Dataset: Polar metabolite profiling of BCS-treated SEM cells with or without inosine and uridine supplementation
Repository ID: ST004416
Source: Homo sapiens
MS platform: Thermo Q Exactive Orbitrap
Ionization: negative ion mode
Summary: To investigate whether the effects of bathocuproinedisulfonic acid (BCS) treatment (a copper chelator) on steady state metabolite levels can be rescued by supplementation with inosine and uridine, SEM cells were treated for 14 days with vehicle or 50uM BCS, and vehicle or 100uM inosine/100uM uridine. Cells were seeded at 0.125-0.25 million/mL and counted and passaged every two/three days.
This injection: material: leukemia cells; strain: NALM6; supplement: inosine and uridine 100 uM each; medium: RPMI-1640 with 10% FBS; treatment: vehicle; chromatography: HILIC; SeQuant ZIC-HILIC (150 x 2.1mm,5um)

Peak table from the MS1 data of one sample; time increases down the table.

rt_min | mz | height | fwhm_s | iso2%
13.15 | 546.975 | 6.3e4 | 19 | -
13.15 | 277.020 | 6.1e4 | 31 | -
13.15 | 80.017 | 4.6e4 | 7 | -
13.15 | 171.067 | 4.3e4 | 12 | -
13.15 | 607.938 | 4.2e4 | 12 | -
13.15 | 395.046 | 4.1e4 | 12 | -
13.17 | 209.010 | 2.4e5 | 14 | -
13.17 | 284.041 | 1.9e5 | 14 | -
13.17 | 502.013 | 1.8e5 | 13 | -
13.17 | 539.069 | 1.5e5 | 23 | -
13.17 | 179.000 | 9.5e4 | 11 | -
13.17 | 358.018 | 8.7e4 | 11 | -
13.17 | 151.982 | 8.5e4 | 27 | -
13.17 | 505.064 | 8.1e4 | 13 | -
13.17 | 386.008 | 6.3e4 | 18 | -
13.17 | 495.080 | 5.9e4 | 15 | -
13.17 | 380.029 | 5.2e4 | 7 | -
13.17 | 288.975 | 4.9e4 | 24 | -
13.17 | 243.051 | 4.6e4 | 17 | -
13.17 | 783.067 | 4.4e4 | 9 | -
13.17 | 359.024 | 4.4e4 | 23 | -
13.17 | 487.073 | 4.3e4 | 10 | -
13.17 | 197.980 | 4.2e4 | 17 | -
13.17 | 584.092 | 3.9e4 | 17 | -
13.17 | 309.915 | 3.7e4 | 9 | -
13.19 | 96.960 | 8.1e5 | 11 | -
13.19 | 419.047 | 5.6e5 | 19 | -
13.19 | 257.030 | 3.1e5 | 26 | -
13.19 | 335.062 | 1.3e5 | 21 | -
13.19 | 790.941 | 8.5e4 | 19 | -
13.19 | 197.997 | 7.0e4 | 36 | -
13.19 | 261.966 | 5.1e4 | 18 | -
13.19 | 391.052 | 3.6e4 | 13 | -
13.21 | 233.945 | 3.6e5 | 20 | -
13.21 | 215.020 | 6.2e4 | 31 | -
13.21 | 113.037 | 4.4e4 | 101 | -
13.21 | 135.021 | 4.3e4 | 41 | -
13.21 | 375.057 | 4.1e4 | 25 | -
13.21 | 411.963 | 3.9e4 | 10 | -
13.23 | 435.078 | 2.9e5 | 38 | -
13.23 | 364.026 | 1.9e5 | 18 | -
13.23 | 715.945 | 1.3e5 | 24 | -
13.23 | 398.017 | 9.9e4 | 36 | -
13.23 | 533.078 | 8.3e4 | 23 | -
13.23 | 189.956 | 6.0e4 | 14 | -
13.23 | 184.980 | 5.6e4 | 176 | -
13.23 | 318.047 | 4.8e4 | 53 | -
13.25 | 321.047 | 2.1e5 | 33 | -
13.25 | 187.959 | 1.4e5 | 20 | -
13.25 | 276.044 | 1.3e5 | 19 | -
13.25 | 461.057 | 5.9e4 | 81 | -
13.25 | 92.027 | 4.0e4 | 180 | -
13.25 | 305.015 | 3.7e4 | 13 | -
13.27 | 231.948 | 9.6e5 | 23 | -
13.27 | 181.015 | 6.9e4 | 60 | -
13.27 | 180.031 | 4.1e4 | 66 | -
13.27 | 426.022 | 3.9e4 | 8 | -
13.27 | 203.021 | 3.9e4 | 128 | -
13.29 | 239.020 | 7.0e4 | 24 | -
13.29 | 315.036 | 6.5e4 | 15 | -
13.29 | 346.041 | 5.2e4 | 20 | -
13.29 | 259.977 | 4.8e4 | 60 | -
13.31 | 275.041 | 1.1e6 | 20 | -
13.31 | 467.049 | 5.3e4 | 15 | -
13.31 | 403.052 | 4.7e4 | 92 | -
13.31 | 263.475 | 4.3e4 | 42 | -
13.31 | 201.005 | 3.0e4 | 7 | -
13.33 | 433.063 | 9.8e4 | 53 | -
13.33 | 273.061 | 9.3e4 | 19 | -
13.33 | 365.994 | 4.7e4 | 34 | -
13.33 | 191.012 | 3.3e4 | 25 | -
13.33 | 98.743 | 2.7e4 | 13 | -
13.35 | 331.031 | 4.8e5 | 88 | -
13.35 | 313.004 | 4.8e5 | 154 | -
13.35 | 227.021 | 2.6e5 | 23 | -
13.35 | 197.010 | 1.9e5 | 22 | -
13.35 | 291.072 | 8.3e4 | 16 | -
13.35 | 394.938 | 7.0e4 | 14 | -
13.35 | 538.935 | 6.5e4 | 20 | -
13.35 | 329.015 | 4.7e4 | 54 | -
13.35 | 371.975 | 4.2e4 | 108 | -
13.35 | 184.026 | 4.0e4 | 11 | -
13.35 | 428.933 | 2.9e4 | 7 | -
13.37 | 175.018 | 7.4e4 | 18 | -
13.37 | 145.100 | 4.9e4 | 18 | -
13.37 | 516.947 | 3.9e4 | 18 | -
13.39 | 210.973 | 9.5e4 | 100 | -
13.39 | 355.052 | 4.0e4 | 7 | -
13.39 | 242.961 | 3.0e4 | 7 | -
13.39 | 282.993 | 3.0e4 | 13 | -
13.39 | 132.032 | 2.7e4 | 19 | -
13.41 | 127.005 | 1.1e6 | 54 | -
13.41 | 431.047 | 9.6e4 | 33 | -
13.41 | 171.031 | 3.9e4 | 44 | -
13.41 | 173.047 | 3.8e4 | 20 | -
13.41 | 228.024 | 3.5e4 | 12 | -
13.41 | 156.003 | 3.2e4 | 11 | -
13.41 | 100.004 | 3.2e4 | 5 | -
13.41 | 116.008 | 2.9e4 | 8 | -
13.43 | 153.114 | 1.6e5 | 20 | -
13.43 | 436.081 | 5.7e4 | 37 | -
13.43 | 437.057 | 5.0e4 | 23 | -
13.43 | 82.961 | 3.2e4 | 7 | -
13.45 | 389.985 | 5.9e4 | 37 | -
13.45 | 311.004 | 4.3e4 | 22 | -
13.45 | 243.180 | 3.8e4 | 11 | -
13.45 | 235.122 | 3.1e4 | 13 | -
13.45 | 206.031 | 3.0e4 | 25 | -
13.47 | 87.009 | 5.2e5 | 196 | -
13.47 | 359.026 | 1.3e5 | 18 | -
13.47 | 332.034 | 8.9e4 | 36 | -
13.47 | 377.036 | 7.5e4 | 17 | -
13.47 | 136.005 | 4.3e4 | 112 | -
13.47 | 185.083 | 3.3e4 | 8 | -
13.51 | 311.880 | 5.6e4 | 68 | -
13.51 | 174.964 | 4.1e4 | 64 | -
13.51 | 126.906 | 3.3e4 | 12 | -
13.51 | 477.052 | 3.0e4 | 8 | -
13.51 | 221.083 | 2.9e4 | 10 | -
13.53 | 385.042 | 7.5e4 | 43 | -
13.53 | 189.041 | 4.1e4 | 87 | -
13.53 | 456.024 | 3.9e4 | 26 | -
13.53 | 391.052 | 3.5e4 | 29 | -
13.53 | 127.042 | 3.5e4 | 17 | -
13.55 | 315.000 | 9.1e4 | 20 | -
13.55 | 393.031 | 8.8e4 | 16 | -
13.55 | 395.046 | 4.5e4 | 28 | -
13.55 | 272.883 | 4.0e4 | 14 | -
13.55 | 210.034 | 3.7e4 | 30 | -
13.55 | 280.903 | 3.5e4 | 38 | -
13.55 | 463.073 | 3.4e4 | 13 | -
13.57 | 269.030 | 4.3e4 | 20 | -
13.57 | 351.057 | 4.3e4 | 75 | -
13.57 | 260.013 | 3.7e4 | 10 | -
13.57 | 151.005 | 3.6e4 | 28 | -
13.59 | 288.950 | 7.8e4 | 115 | -
13.59 | 204.031 | 3.4e4 | 13 | -
13.61 | 336.327 | 4.5e4 | 49 | -
13.61 | 314.006 | 4.0e4 | 96 | -
13.61 | 217.977 | 2.8e4 | 16 | -
13.61 | 442.962 | 2.8e4 | 13 | -
13.63 | 259.009 | 3.1e5 | 17 | -
13.63 | 273.025 | 2.9e5 | 23 | -
13.63 | 210.042 | 5.4e4 | 79 | -
13.63 | 360.971 | 3.4e4 | 10 | -
13.65 | 89.024 | 8.3e5 | 19 | -
13.65 | 336.057 | 2.3e5 | 16 | -
13.65 | 370.042 | 4.7e4 | 24 | -
13.65 | 123.058 | 4.0e4 | 44 | -
13.65 | 379.052 | 3.0e4 | 24 | -
13.65 | 164.029 | 2.7e4 | 19 | -
13.67 | 380.047 | 1.0e5 | 19 | -
13.67 | 241.003 | 4.3e4 | 13 | -
13.67 | 479.049 | 3.9e4 | 13 | -
13.67 | 134.867 | 3.7e4 | 29 | -
13.67 | 207.015 | 3.4e4 | 16 | -
13.69 | 312.008 | 1.5e5 | 104 | -
13.69 | 347.043 | 6.0e4 | 17 | -
13.69 | 186.990 | 3.3e4 | 31 | -
13.69 | 288.975 | 3.0e4 | 12 | -
13.69 | 230.987 | 2.9e4 | 18 | -
13.71 | 531.976 | 6.6e4 | 19 | -
13.71 | 231.051 | 4.7e4 | 19 | -
13.71 | 173.047 | 3.9e4 | 71 | -
13.71 | 135.022 | 3.8e4 | 16 | -
13.71 | 241.218 | 3.6e4 | 19 | -
13.73 | 285.025 | 4.7e5 | 21 | -
13.73 | 317.015 | 1.6e5 | 22 | -
13.73 | 241.036 | 6.6e4 | 26 | -
13.73 | 334.050 | 3.7e4 | 18 | -
13.73 | 538.953 | 3.6e4 | 10 | -
13.75 | 175.018 | 8.0e4 | 98 | -
13.75 | 288.967 | 3.9e4 | 10 | -
13.75 | 127.053 | 3.1e4 | 7 | -
13.75 | 265.056 | 2.7e4 | 10 | -
13.77 | 369.008 | 8.6e4 | 18 | -
13.77 | 242.961 | 4.8e4 | 61 | -
13.77 | 130.016 | 4.1e4 | 90 | -
13.77 | 152.982 | 3.7e4 | 32 | -
13.77 | 175.087 | 3.4e4 | 18 | -
13.77 | 185.083 | 3.4e4 | 33 | -
13.77 | 396.996 | 3.1e4 | 10 | -
13.79 | 396.970 | 1.5e5 | 13 | -
13.79 | 347.008 | 5.5e4 | 13 | -
13.79 | 197.997 | 5.5e4 | 23 | -
13.79 | 228.014 | 5.4e4 | 56 | -
13.79 | 286.029 | 4.8e4 | 21 | -
13.79 | 215.986 | 4.5e4 | 69 | -
13.79 | 225.005 | 3.2e4 | 24 | -
13.79 | 213.041 | 3.0e4 | 24 | -
13.81 | 394.938 | 6.6e4 | 16 | -
13.81 | 174.014 | 6.4e4 | 50 | -
13.81 | 359.062 | 4.2e4 | 26 | -
13.81 | 164.985 | 3.4e4 | 30 | -
13.81 | 121.001 | 3.1e4 | 6 | -
13.81 | 126.906 | 2.9e4 | 6 | -
13.83 | 333.046 | 2.3e5 | 41 | -
13.83 | 271.009 | 1.5e5 | 29 | -
13.83 | 335.008 | 1.4e5 | 14 | -
13.83 | 394.986 | 7.3e4 | 33 | -
